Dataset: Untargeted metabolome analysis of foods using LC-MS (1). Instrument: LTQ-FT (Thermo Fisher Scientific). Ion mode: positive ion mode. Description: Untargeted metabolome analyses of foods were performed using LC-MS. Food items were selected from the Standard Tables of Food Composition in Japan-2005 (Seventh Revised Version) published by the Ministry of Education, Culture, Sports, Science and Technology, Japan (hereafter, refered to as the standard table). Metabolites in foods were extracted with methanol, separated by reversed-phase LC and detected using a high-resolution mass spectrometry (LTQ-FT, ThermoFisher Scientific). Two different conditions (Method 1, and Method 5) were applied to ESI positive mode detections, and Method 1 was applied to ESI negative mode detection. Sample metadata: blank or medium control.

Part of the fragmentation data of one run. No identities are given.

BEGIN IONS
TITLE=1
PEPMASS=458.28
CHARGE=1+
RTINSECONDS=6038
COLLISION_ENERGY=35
136.97 24
159.30 15
185.07 21
186.89 99
205.48 24
206.94 40
249.22 17
270.05 15
281.02 10
313.28 12
317.22 17
321.27 10
342.16 8
367.10 10
375.77 8
403.47 13
405.25 68
413.57 48
416.38 25
417.26 21
420.22 24
422.19 10
427.22 30
429.19 30
430.60 11
439.43 91
440.35 100
441.30 85
END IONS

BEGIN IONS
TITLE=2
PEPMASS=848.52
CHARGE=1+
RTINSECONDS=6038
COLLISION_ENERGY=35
271.37 3
278.31 3
287.02 3
308.85 2
373.39 10
399.59 2
417.33 6
445.14 11
497.43 2
505.22 6
523.63 6
541.80 4
549.16 5
653.24 15
703.54 4
725.66 7
727.41 5
743.46 10
750.88 11
816.73 17
831.27 100
END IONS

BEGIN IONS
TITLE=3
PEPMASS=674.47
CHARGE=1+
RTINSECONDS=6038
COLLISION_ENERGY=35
365.00 9
525.43 64
545.32 100
600.95 16
607.12 13
638.31 35
639.23 29
643.50 29
656.94 17
END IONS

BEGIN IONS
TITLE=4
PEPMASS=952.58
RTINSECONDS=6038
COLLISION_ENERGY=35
401.07 6
425.56 6
477.22 7
485.32 9
507.22 11
521.12 30
639.28 9
642.48 6
654.29 10
701.54 12
826.47 18
831.56 11
847.71 24
883.25 19
888.87 14
907.73 20
935.58 100
952.88 11
END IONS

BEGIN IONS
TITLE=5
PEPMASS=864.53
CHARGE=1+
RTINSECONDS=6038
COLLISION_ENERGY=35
329.21 16
375.17 4
396.50 7
415.80 4
419.29 8
485.59 23
520.90 6
523.44 6
596.62 12
607.54 6
611.30 9
639.30 35
674.74 10
725.13 11
743.32 100
773.25 9
800.16 6
802.92 7
803.64 10
846.56 40
847.43 85
864.67 30
END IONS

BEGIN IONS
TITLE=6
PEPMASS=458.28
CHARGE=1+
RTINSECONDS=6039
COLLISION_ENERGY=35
131.01 13
151.21 9
187.05 11
187.90 12
204.88 27
207.00 17
287.41 13
296.23 9
300.97 13
305.42 13
311.38 11
313.13 18
321.03 37
325.10 10
346.92 20
355.28 14
361.06 11
377.25 14
379.10 12
387.05 8
397.56 14
409.13 36
422.55 8
426.22 39
427.41 26
439.15 23
440.36 100
441.42 29
END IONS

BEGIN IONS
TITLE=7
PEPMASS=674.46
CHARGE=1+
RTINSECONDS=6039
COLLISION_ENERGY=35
283.29 16
300.31 30
489.27 71
511.34 14
545.15 100
601.17 56
639.63 44
655.37 16
657.27 76
END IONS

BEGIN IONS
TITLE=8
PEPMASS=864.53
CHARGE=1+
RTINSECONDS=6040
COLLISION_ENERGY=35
250.95 6
267.30 4
328.69 3
329.32 4
353.32 4
432.77 5
441.55 5
459.70 4
461.16 4
477.35 15
520.97 6
523.40 6
616.76 4
635.88 5
654.35 4
655.06 3
678.72 6
695.85 6
699.03 4
741.04 9
743.23 93
776.74 5
803.39 10
819.90 6
821.81 4
846.62 14
847.38 100
864.66 12
END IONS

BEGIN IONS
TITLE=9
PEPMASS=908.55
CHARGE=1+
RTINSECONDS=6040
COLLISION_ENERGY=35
295.26 4
324.96 4
459.35 10
529.53 6
557.69 7
577.64 5
606.92 16
653.03 13
655.46 9
656.56 17
678.40 11
680.27 24
787.36 23
803.55 9
861.91 6
876.75 15
891.30 100
892.06 9
908.86 4
END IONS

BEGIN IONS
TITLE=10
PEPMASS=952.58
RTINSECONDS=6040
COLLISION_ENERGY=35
329.39 27
399.21 8
431.10 37
456.97 30
566.36 11
637.57 18
831.34 40
893.88 12
907.72 14
935.30 62
936.31 100
937.01 28
END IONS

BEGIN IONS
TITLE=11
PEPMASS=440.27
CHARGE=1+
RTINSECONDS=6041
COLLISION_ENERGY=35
147.13 8
156.91 9
209.05 10
222.95 7
245.34 7
249.24 6
265.25 14
277.20 8
305.27 3
333.37 5
339.27 3
353.38 10
380.32 7
390.53 12
391.29 19
396.73 12
398.93 7
405.19 26
421.30 22
422.24 100
423.10 15
END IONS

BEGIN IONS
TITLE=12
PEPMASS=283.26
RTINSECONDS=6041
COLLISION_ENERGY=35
94.94 3
97.00 2
108.98 4
114.79 5
121.04 8
123.07 4
133.03 3
135.12 5
137.01 6
149.11 3
151.01 4
154.94 3
163.21 10
165.11 10
177.03 7
199.23 3
225.08 5
239.22 5
247.29 18
265.22 100
END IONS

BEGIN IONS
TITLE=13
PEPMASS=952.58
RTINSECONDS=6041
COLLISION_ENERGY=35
329.50 2
431.18 12
448.92 3
477.06 11
727.37 11
741.14 5
742.71 6
748.84 5
787.72 7
797.06 10
803.38 3
831.04 12
854.42 10
857.27 2
917.51 4
921.93 3
935.34 100
936.02 45
936.71 2
952.24 12
END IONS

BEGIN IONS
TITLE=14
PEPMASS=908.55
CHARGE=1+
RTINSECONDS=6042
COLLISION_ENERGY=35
311.59 38
327.00 28
355.36 11
477.48 10
478.89 18
537.37 28
567.20 19
595.32 10
787.17 72
832.32 11
840.52 8
859.16 27
891.48 100
908.90 15
END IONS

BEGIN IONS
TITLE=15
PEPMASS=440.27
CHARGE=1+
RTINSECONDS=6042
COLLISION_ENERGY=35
141.05 7
143.06 7
146.97 9
175.18 6
187.38 11
203.06 6
225.32 9
227.17 7
277.21 12
281.11 10
294.71 18
310.28 8
337.51 5
339.10 5
353.18 11
357.43 16
384.61 7
386.24 5
391.26 12
396.64 8
403.71 9
404.95 17
407.79 7
408.72 7
409.40 14
422.09 100
423.21 44
432.29 5
END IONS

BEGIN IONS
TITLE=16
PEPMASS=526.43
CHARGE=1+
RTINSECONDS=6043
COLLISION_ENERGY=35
224.91 3
256.54 6
270.93 3
298.99 4
308.60 4
326.86 3
367.10 2
456.57 2
459.32 3
466.46 5
509.31 100
END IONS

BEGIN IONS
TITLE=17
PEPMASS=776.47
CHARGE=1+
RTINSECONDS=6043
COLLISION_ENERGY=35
265.39 16
292.89 8
309.32 14
316.23 10
327.48 10
492.56 22
495.33 27
503.19 9
505.28 7
507.24 12
527.49 11
531.27 24
549.38 9
567.06 17
610.75 15
622.10 31
652.54 23
655.44 100
663.02 8
671.45 12
689.90 13
705.31 27
715.55 26
723.53 12
729.60 16
740.40 11
758.56 60
759.29 100
END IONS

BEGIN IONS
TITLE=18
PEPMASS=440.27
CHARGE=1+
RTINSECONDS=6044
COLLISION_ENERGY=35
148.88 3
174.23 3
195.07 3
205.47 7
207.31 25
229.34 4
261.10 3
280.15 20
308.95 6
353.23 4
373.05 7
386.34 4
387.14 7
391.54 4
408.95 9
422.30 100
423.32 20
END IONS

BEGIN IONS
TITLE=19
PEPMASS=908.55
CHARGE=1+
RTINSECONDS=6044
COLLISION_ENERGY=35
243.62 9
295.03 10
329.41 7
479.17 3
531.77 3
655.68 15
681.12 10
682.79 10
787.46 21
792.88 10
803.53 8
890.46 6
891.36 100
908.83 5
END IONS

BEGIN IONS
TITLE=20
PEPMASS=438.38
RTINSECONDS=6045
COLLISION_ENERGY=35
240.91 3
357.92 6
385.07 2
390.17 6
402.67 7
407.72 3
420.14 7
421.29 100
END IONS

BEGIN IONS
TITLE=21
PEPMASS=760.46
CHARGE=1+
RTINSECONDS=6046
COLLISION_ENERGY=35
308.87 5
373.63 24
494.20 10
611.44 22
639.29 41
655.03 15
692.45 7
698.82 10
742.78 40
743.45 100
760.07 22
END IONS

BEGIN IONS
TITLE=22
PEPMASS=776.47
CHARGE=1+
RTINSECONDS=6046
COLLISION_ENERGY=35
220.85 3
251.44 7
255.00 3
331.10 4
353.31 2
357.39 9
397.37 10
415.08 8
420.88 2
477.31 2
493.28 3
500.23 4
508.46 5
513.18 4
523.33 7
551.36 13
552.16 3
566.25 11
633.92 4
653.11 5
655.36 100
687.53 5
735.57 6
744.56 5
757.46 12
758.80 11
759.43 83
END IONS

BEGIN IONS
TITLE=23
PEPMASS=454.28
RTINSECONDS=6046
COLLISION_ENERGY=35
129.13 11
169.25 15
169.93 7
187.14 11
189.41 8
231.32 16
239.36 18
257.32 7
272.03 10
278.83 8
282.10 11
298.41 6
328.73 9
353.42 39
363.62 6
382.09 5
386.83 9
392.00 12
395.44 15
404.60 7
409.43 9
417.73 7
418.82 9
422.14 100
423.16 38
435.52 25
436.52 77
437.38 16
END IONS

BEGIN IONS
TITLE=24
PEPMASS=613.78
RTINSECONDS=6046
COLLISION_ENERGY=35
225.20 11
251.32 9
270.25 20
281.27 5
307.55 24
357.19 32
379.25 5
385.36 10
490.17 10
491.37 16
508.25 12
513.37 5
525.20 10
526.52 5
540.24 3
546.50 8
565.91 8
567.31 17
582.43 12
596.37 100
597.55 26
END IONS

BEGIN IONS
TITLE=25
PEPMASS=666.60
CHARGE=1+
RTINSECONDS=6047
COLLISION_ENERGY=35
207.22 18
311.31 30
330.99 60
400.43 66
439.52 32
469.03 26
497.64 62
522.47 11
526.47 100
560.54 42
586.01 53
617.31 60
621.64 41
648.77 80
END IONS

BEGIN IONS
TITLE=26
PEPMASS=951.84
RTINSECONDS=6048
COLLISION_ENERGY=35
442.26 40
461.50 64
913.48 57
933.62 100
935.86 87
END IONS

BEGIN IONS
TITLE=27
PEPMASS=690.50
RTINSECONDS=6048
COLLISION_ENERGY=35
261.11 26
462.10 21
569.07 31
605.04 28
627.14 38
647.02 16
672.82 100
END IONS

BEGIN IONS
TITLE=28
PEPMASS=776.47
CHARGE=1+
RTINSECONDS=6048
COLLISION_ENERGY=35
235.10 2
250.93 3
327.53 3
329.25 9
354.83 6
355.45 3
359.13 2
407.34 3
440.63 4
444.72 8
463.21 6
477.21 7
478.22 5
479.77 3
485.53 2
521.28 10
523.25 8
547.60 5
551.17 21
552.48 3
564.41 3
595.53 6
613.32 6
655.27 65
689.82 4
758.73 14
759.39 100
END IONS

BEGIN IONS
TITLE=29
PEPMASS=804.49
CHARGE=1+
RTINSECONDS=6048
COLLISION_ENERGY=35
309.23 16
329.42 6
417.07 11
478.23 15
551.61 17
568.76 8
598.46 5
683.16 7
692.09 8
709.25 7
747.51 15
787.11 100
787.85 9
804.76 5
END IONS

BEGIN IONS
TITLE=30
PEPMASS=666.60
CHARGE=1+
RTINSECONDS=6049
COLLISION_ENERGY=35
200.79 12
207.09 78
231.00 11
279.21 34
313.10 16
314.26 25
341.20 15
362.17 18
393.69 11
419.16 24
423.72 39
510.63 12
543.46 65
581.55 18
585.45 27
589.55 34
593.18 17
596.32 14
599.63 26
607.23 36
616.52 14
617.61 74
623.89 34
631.39 48
635.51 30
647.75 16
648.57 100
649.60 18
END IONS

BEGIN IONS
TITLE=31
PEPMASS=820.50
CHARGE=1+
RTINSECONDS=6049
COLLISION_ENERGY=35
255.25 3
309.05 3
313.16 6
327.17 6
355.52 7
373.41 8
415.53 13
487.48 10
523.29 11
609.07 15
655.43 6
680.70 7
690.19 10
699.30 93
775.82 17
801.83 6
803.37 100
END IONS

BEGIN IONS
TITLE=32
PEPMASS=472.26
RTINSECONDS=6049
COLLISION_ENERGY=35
155.88 9
163.19 15
181.90 18
198.02 14
203.00 18
247.93 8
263.29 12
281.00 10
291.78 23
293.38 37
308.32 15
315.07 25
345.25 17
367.08 20
378.44 18
381.36 36
387.17 8
395.55 16
419.11 68
423.09 18
430.54 50
431.44 10
436.41 58
437.40 19
441.39 98
454.12 100
455.23 52
470.61 20
END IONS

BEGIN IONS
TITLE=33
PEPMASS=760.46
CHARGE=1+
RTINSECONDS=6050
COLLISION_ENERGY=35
255.18 3
263.23 14
266.20 5
353.44 6
373.23 13
522.10 3
545.76 4
549.02 5
589.65 14
611.54 15
631.49 3
637.42 16
639.20 45
639.87 15
656.52 4
681.14 4
714.86 5
728.07 8
741.70 6
742.75 86
743.49 100
END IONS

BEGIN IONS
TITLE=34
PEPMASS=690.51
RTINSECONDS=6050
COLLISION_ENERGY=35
291.73 16
293.36 19
421.96 23
431.29 39
435.03 38
462.84 21
527.35 17
543.43 32
567.42 12
630.31 51
672.09 65
673.28 100
END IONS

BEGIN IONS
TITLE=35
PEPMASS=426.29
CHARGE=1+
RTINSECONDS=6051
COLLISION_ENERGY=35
157.10 41
219.17 14
237.28 33
319.24 100
336.93 16
377.53 25
380.07 22
390.18 61
408.22 82
409.40 53
412.62 11
END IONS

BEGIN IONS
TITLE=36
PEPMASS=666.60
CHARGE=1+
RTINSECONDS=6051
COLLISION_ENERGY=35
273.21 69
289.56 15
308.97 24
311.39 50
318.28 83
508.50 21
543.07 25
584.35 16
603.26 27
617.61 30
635.74 19
648.53 100
END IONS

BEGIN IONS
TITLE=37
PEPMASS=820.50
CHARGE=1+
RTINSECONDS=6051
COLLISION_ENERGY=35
329.10 11
333.32 6
347.68 16
375.33 30
397.20 16
441.12 22
504.83 14
507.20 8
551.06 40
593.25 6
628.61 19
699.07 100
699.76 4
715.16 9
772.23 15
802.41 26
803.58 22
END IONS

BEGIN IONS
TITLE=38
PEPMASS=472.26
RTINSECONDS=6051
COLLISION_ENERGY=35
177.89 36
195.08 22
209.34 26
218.15 14
244.10 18
265.04 23
297.89 14
307.98 16
323.26 26
345.57 70
346.94 13
354.43 14
356.17 14
370.30 16
383.22 33
386.05 18
394.38 24
402.73 15
417.89 13
423.09 72
426.21 100
428.27 13
436.09 25
441.52 19
444.23 33
453.89 42
454.64 22
455.31 19
END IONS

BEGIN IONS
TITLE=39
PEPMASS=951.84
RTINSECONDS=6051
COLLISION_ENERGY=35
387.53 12
395.16 6
431.22 11
447.29 13
449.00 24
471.88 20
565.18 13
790.72 11
791.34 11
877.65 4
879.35 9
918.28 12
933.58 24
935.89 100
936.66 24
952.09 74
END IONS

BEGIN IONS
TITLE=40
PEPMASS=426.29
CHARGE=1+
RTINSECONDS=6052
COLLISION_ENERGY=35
136.87 4
144.74 4
175.20 4
184.23 6
185.22 7
209.11 31
245.39 17
261.29 17
297.22 7
298.38 10
314.47 8
318.69 11
327.13 5
332.01 9
339.44 34
342.21 12
357.50 11
375.07 17
381.39 8
385.21 22
390.01 17
391.24 9
395.17 28
408.05 100
409.34 11
END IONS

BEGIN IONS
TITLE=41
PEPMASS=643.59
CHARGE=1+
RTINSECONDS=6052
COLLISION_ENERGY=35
238.26 21
287.42 28
300.29 78
305.78 28
313.24 24
335.27 49
339.94 17
398.51 33
426.11 12
434.02 62
451.12 27
455.52 29
502.75 79
607.61 27
611.07 100
612.43 24
623.64 19
625.54 98
643.48 47
END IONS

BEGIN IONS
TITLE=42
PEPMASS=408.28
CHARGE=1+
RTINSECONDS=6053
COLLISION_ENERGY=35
157.04 3
179.25 8
182.97 3
194.94 4
198.75 16
207.16 3
209.04 4
215.07 4
219.14 3
243.05 9
245.46 8
251.00 3
256.93 3
258.97 3
289.14 8
296.72 3
318.33 3
319.32 17
349.53 5
352.20 3
360.33 4
364.23 3
376.56 5
377.27 100
380.52 3
390.60 14
391.65 3
394.17 6
END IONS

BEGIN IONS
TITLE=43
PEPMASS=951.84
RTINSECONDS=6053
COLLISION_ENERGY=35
406.98 52
431.15 71
687.40 23
697.49 63
894.16 100
910.73 50
936.08 60
END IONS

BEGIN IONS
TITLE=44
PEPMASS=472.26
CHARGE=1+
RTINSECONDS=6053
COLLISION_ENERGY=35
136.97 8
144.92 9
149.23 8
199.10 12
208.89 18
211.23 15
218.95 15
257.27 10
260.04 21
319.25 18
323.98 13
380.98 9
381.59 19
382.68 9
394.76 9
405.41 9
417.77 18
420.92 16
423.21 44
429.98 8
430.66 9
436.98 27
438.14 23
441.60 20
443.40 12
453.26 46
454.13 100
455.36 31
END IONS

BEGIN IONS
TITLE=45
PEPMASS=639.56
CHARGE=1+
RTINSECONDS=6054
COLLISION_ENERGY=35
309.27 63
319.09 47
331.46 13
369.05 12
371.44 38
375.10 11
389.38 45
407.12 79
582.37 12
583.17 21
595.16 24
597.67 13
611.60 100
621.52 49
622.69 48
END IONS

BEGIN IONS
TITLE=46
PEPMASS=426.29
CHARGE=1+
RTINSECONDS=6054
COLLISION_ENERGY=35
169.24 19
173.05 51
185.29 52
241.20 100
256.37 10
281.37 32
298.38 33
326.18 14
334.20 34
336.37 21
352.18 22
366.42 61
373.24 82
390.39 32
407.56 11
408.32 73
409.31 65
END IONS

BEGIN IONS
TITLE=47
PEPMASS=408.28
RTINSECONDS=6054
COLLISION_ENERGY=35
126.70 2
145.02 3
177.11 4
195.01 5
214.79 6
249.32 3
250.98 2
325.25 2
337.32 3
341.48 9
372.39 2
374.48 5
377.30 100
390.39 10
391.19 5
END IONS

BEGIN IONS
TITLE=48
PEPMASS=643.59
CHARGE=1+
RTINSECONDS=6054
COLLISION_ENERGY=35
281.40 5
292.83 8
409.24 19
508.23 14
555.10 6
585.47 4
597.79 20
612.37 14
626.01 100
END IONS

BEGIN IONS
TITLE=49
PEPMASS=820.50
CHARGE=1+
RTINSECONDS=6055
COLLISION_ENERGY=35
326.90 4
349.88 5
371.34 9
477.06 20
595.71 4
696.54 22
699.29 80
771.71 8
803.23 100
END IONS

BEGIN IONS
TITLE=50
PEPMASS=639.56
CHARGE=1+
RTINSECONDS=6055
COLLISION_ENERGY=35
204.94 8
215.27 13
217.36 8
218.89 7
249.42 4
261.22 9
266.79 3
311.79 13
369.12 23
371.35 54
389.26 64
393.07 13
406.10 2
460.58 7
582.95 22
611.52 68
621.68 100
623.00 5
END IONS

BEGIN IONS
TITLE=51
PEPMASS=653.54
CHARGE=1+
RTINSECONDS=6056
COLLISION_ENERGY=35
199.37 14
205.05 4
232.78 8
271.40 7
351.45 8
363.53 3
371.44 5
383.31 9
389.38 14
391.54 6
397.01 8
401.12 8
411.40 7
429.24 3
431.58 10
443.50 13
452.36 5
460.99 4
471.45 13
477.45 4
499.83 4
565.36 6
583.75 6
599.62 5
622.60 14
625.63 5
635.47 100
636.98 8
END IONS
